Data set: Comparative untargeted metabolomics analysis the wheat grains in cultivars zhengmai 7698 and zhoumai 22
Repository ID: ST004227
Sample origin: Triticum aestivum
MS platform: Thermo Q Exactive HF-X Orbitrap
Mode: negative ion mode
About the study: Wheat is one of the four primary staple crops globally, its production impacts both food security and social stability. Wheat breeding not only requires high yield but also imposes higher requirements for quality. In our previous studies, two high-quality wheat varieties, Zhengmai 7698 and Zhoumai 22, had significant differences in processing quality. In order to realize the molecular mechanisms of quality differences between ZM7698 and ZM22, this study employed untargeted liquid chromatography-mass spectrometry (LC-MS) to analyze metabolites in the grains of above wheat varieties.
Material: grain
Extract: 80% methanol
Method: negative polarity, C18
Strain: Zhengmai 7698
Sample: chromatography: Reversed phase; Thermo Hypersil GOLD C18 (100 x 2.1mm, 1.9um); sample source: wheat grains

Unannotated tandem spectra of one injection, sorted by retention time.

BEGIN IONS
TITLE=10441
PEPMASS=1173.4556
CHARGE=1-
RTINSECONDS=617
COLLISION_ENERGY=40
98.085 21
300.968 52
301.010 100
348.032 23
398.974 55
570.526 30
710.086 56
833.522 34
868.839 26
END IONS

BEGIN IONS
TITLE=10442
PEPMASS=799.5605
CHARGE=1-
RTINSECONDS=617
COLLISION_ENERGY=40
216.140 100
300.991 30
348.390 10
434.376 9
548.771 10
723.091 11
END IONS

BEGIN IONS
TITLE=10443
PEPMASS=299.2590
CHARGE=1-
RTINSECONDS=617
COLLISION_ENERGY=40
79.957 5
89.968 2
125.021 2
149.010 3
150.990 6
238.996 3
251.243 2
253.253 48
266.966 4
278.987 4
281.252 2
282.995 13
299.259 100
END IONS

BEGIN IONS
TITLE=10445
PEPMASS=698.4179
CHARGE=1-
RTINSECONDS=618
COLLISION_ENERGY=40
123.109 18
137.941 16
159.128 17
179.967 20
232.137 27
273.784 15
300.963 38
301.006 100
333.073 18
352.183 17
465.446 18
574.247 19
692.933 21
END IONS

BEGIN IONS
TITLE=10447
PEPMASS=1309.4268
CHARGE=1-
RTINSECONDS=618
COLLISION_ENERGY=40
98.886 22
197.982 21
301.006 100
533.657 22
675.202 27
710.562 50
909.782 26
966.440 23
1051.263 27
1196.437 24
END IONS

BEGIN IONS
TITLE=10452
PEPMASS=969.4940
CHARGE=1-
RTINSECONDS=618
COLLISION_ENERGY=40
78.958 12
215.992 100
218.954 9
255.236 13
300.985 30
506.280 9
833.529 34
921.568 11
END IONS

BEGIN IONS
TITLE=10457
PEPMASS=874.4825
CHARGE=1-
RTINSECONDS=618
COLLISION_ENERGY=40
155.000 7
159.176 7
214.771 100
300.991 29
436.995 7
525.967 8
END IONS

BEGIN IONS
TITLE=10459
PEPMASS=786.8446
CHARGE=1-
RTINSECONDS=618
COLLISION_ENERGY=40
170.830 28
300.978 100
301.040 26
309.733 28
524.639 28
END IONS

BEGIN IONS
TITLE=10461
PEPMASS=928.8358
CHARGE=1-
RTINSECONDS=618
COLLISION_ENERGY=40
66.026 16
145.820 19
301.001 100
340.420 19
710.740 40
781.366 18
852.268 23
END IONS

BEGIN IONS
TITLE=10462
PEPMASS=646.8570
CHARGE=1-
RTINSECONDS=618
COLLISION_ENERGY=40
103.902 24
119.991 24
300.967 91
301.010 100
440.138 31
END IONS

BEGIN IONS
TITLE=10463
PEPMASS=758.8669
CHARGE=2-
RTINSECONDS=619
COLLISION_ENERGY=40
168.028 10
171.170 10
178.234 10
214.227 49
214.254 100
279.233 17
301.000 42
332.576 12
END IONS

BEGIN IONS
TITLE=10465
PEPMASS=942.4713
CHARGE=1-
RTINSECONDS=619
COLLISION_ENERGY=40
107.989 31
279.237 52
301.001 100
581.397 38
END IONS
